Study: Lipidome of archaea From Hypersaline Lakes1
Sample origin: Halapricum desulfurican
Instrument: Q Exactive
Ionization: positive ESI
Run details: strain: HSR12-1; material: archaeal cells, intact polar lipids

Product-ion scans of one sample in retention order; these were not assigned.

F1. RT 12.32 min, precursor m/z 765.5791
68.910: 6, 207.958: 7, 325.346: 9, 443.009: 7, 443.184: 7,
477.285: 7, 515.827: 7, 552.131: 7, 610.180: 7, 711.959: 9,
765.581: 100

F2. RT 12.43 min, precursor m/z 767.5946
303.303: 7, 338.342: 49, 480.476: 7, 609.468: 7, 767.594: 100

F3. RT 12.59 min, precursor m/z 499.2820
263.068: 30, 301.215: 4, 345.146: 100, 481.272: 100, 482.280: 5,
499.281: 85

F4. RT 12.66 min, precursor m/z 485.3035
58.088: 5, 70.908: 5, 102.092: 6, 131.866: 6, 248.845: 6,
318.795: 11, 355.075: 6, 363.791: 19, 381.800: 26, 397.794: 6,
408.793: 12, 426.798: 17, 443.045: 6, 471.794: 26, 485.301: 100

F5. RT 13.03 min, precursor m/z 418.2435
57.071: 46, 67.943: 3, 71.086: 100, 85.102: 72, 127.148: 17,
149.024: 75, 167.034: 10, 275.165: 5, 293.175: 6, 303.949: 3,
334.301: 3, 343.751: 3, 365.855: 3, 418.244: 58

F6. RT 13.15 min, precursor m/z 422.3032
57.071: 7, 71.086: 11, 72.090: 10, 85.102: 11, 86.105: 5,
149.024: 7, 150.027: 9, 151.030: 5, 152.032: 3, 184.792: 6,
184.817: 8, 184.833: 7, 197.124: 4, 197.764: 4, 202.017: 4,
271.210: 4, 418.973: 4, 422.303: 100

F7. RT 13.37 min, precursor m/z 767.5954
56.071: 5, 222.140: 6, 338.342: 25, 757.688: 7, 767.596: 100

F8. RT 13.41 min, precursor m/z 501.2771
53.932: 17, 149.883: 21, 185.218: 22, 263.067: 59, 285.255: 25,
345.147: 100, 354.234: 28, 412.217: 24, 441.301: 38, 483.285: 95

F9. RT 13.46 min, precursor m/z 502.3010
70.931: 7, 180.780: 6, 249.254: 8, 263.068: 22, 264.072: 18,
325.727: 8, 345.144: 33, 346.150: 68, 398.256: 7, 484.291: 100,
502.297: 97

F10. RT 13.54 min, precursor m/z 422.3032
57.071: 10, 58.074: 6, 61.051: 3, 71.086: 13, 72.090: 11,
85.102: 9, 103.892: 4, 114.969: 4, 149.023: 6, 150.027: 11,
151.028: 5, 187.882: 4, 197.042: 5, 355.239: 4, 370.810: 4,
399.780: 4, 422.303: 100

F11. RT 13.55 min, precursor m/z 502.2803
112.886: 4, 263.069: 13, 264.071: 17, 272.092: 3, 303.227: 3,
345.147: 35, 346.150: 59, 484.291: 100, 485.297: 5

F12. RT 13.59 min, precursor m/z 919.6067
70.919: 4, 112.055: 4, 131.860: 5, 184.992: 4, 219.268: 5,
263.068: 13, 345.146: 25, 425.809: 5, 441.238: 6, 441.298: 100,
457.872: 5, 483.288: 40, 501.297: 54, 508.050: 5, 553.710: 5,
714.320: 6

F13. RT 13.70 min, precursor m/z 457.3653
74.097: 10, 192.120: 2, 457.365: 100

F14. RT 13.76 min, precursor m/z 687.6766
70.902: 6, 77.937: 5, 110.872: 5, 114.133: 6, 131.916: 7,
197.150: 6, 338.343: 12, 341.352: 5, 350.342: 47, 552.794: 7,
604.375: 5, 640.428: 5, 687.678: 100

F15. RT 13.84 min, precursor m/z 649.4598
113.954: 5, 182.164: 6, 249.173: 6, 312.326: 30, 338.342: 20,
397.953: 5, 604.290: 5, 649.461: 100

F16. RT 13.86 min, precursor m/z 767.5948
58.022: 5, 63.095: 5, 163.197: 5, 249.242: 6, 324.870: 6,
338.341: 20, 354.257: 6, 373.920: 7, 452.923: 8, 637.454: 7,
661.511: 12, 767.593: 100

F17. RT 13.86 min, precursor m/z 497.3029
52.896: 4, 53.068: 5, 67.993: 5, 85.866: 6, 117.861: 5,
210.123: 6, 377.065: 5, 465.279: 14, 467.293: 38, 497.302: 100

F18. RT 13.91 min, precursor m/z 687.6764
56.950: 5, 163.108: 6, 338.343: 12, 350.342: 35, 687.675: 100

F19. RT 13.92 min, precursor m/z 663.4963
101.059: 6, 348.873: 7, 406.989: 6, 495.269: 15, 551.328: 15,
607.388: 8, 634.948: 8, 637.682: 7, 663.497: 100

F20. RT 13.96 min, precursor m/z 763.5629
60.932: 3, 249.131: 4, 325.389: 4, 350.341: 19, 398.329: 4,
402.315: 4, 423.265: 4, 443.268: 4, 657.484: 9, 763.565: 100

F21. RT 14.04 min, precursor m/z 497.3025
70.893: 5, 70.907: 5, 196.831: 4, 196.895: 5, 209.959: 6,
249.186: 5, 256.239: 5, 465.279: 15, 467.291: 45, 497.303: 100

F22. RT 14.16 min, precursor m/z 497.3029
196.931: 5, 199.034: 3, 467.293: 43, 497.303: 100

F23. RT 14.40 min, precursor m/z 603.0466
91.055: 5, 207.963: 35, 224.966: 2, 298.010: 3, 299.017: 44,
300.025: 2, 331.998: 9, 390.072: 2, 454.015: 3, 603.047: 100

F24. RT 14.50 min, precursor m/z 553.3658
60.016: 4, 131.839: 6, 144.873: 5, 196.838: 6, 248.843: 6,
271.269: 5, 325.248: 6, 443.327: 6, 457.898: 6, 480.013: 6,
553.366: 100

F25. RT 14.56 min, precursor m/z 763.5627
70.965: 6, 183.175: 6, 350.342: 23, 457.666: 6, 638.065: 6,
638.428: 7, 675.403: 6, 763.565: 100

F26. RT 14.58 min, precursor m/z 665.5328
81.070: 70, 83.086: 55, 93.070: 39, 95.086: 100, 105.071: 53,
119.086: 61, 121.101: 78, 135.010: 41, 145.101: 62, 147.117: 62,
157.103: 43, 283.197: 41, 443.904: 42, 633.493: 54

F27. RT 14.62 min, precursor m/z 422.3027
53.924: 5, 114.915: 6, 197.003: 8, 283.320: 6, 422.302: 100

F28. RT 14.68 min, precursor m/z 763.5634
60.002: 3, 61.983: 4, 98.902: 3, 121.101: 5, 162.033: 4,
325.699: 5, 350.343: 13, 413.419: 4, 448.715: 5, 618.634: 4,
657.485: 11, 713.990: 5, 763.563: 100

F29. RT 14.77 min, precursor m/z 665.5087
95.086: 6, 196.891: 7, 197.023: 6, 292.328: 6, 498.345: 7,
516.539: 7, 605.493: 8, 633.482: 12, 638.102: 10, 650.680: 9,
665.513: 100

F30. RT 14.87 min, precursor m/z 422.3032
89.987: 6, 115.849: 6, 134.960: 6, 191.020: 6, 288.148: 6,
422.298: 100

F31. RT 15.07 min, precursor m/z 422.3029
50.013: 5, 50.959: 5, 85.025: 6, 87.118: 6, 137.828: 7,
170.977: 8, 249.219: 8, 422.302: 100

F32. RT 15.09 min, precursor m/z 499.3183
50.008: 4, 131.838: 4, 131.918: 5, 196.840: 4, 249.204: 4,
303.998: 5, 309.132: 4, 426.798: 6, 469.308: 58, 499.318: 100

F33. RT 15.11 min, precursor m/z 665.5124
95.086: 7, 103.917: 5, 110.113: 5, 145.100: 5, 202.838: 6,
561.376: 6, 605.490: 7, 633.484: 12, 665.513: 100

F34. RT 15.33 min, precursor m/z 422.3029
51.061: 5, 62.966: 7, 68.053: 7, 131.868: 7, 196.932: 9,
197.219: 9, 248.865: 7, 267.266: 9, 267.297: 8, 422.303: 100

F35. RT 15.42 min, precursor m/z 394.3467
70.879: 2, 131.838: 2, 154.842: 2, 195.123: 4, 215.803: 2,
312.326: 17, 323.258: 5, 394.347: 100

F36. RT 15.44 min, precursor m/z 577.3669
61.042: 6, 81.070: 9, 150.001: 7, 151.884: 7, 196.922: 11,
415.282: 8, 577.367: 100

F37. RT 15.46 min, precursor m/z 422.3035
70.936: 6, 100.890: 6, 105.906: 6, 159.835: 6, 197.017: 6,
258.070: 7, 422.303: 100

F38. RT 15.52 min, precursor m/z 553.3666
67.020: 5, 70.917: 6, 75.048: 6, 75.999: 5, 110.889: 5,
128.981: 6, 149.075: 6, 553.368: 100

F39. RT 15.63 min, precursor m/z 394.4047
56.903: 2, 73.002: 2, 133.087: 4, 195.123: 9, 241.198: 3,
312.326: 28, 394.404: 100

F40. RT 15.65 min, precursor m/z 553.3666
77.080: 5, 96.045: 5, 107.087: 6, 159.172: 6, 172.095: 5,
196.958: 6, 304.131: 6, 393.660: 6, 405.177: 6, 553.368: 100
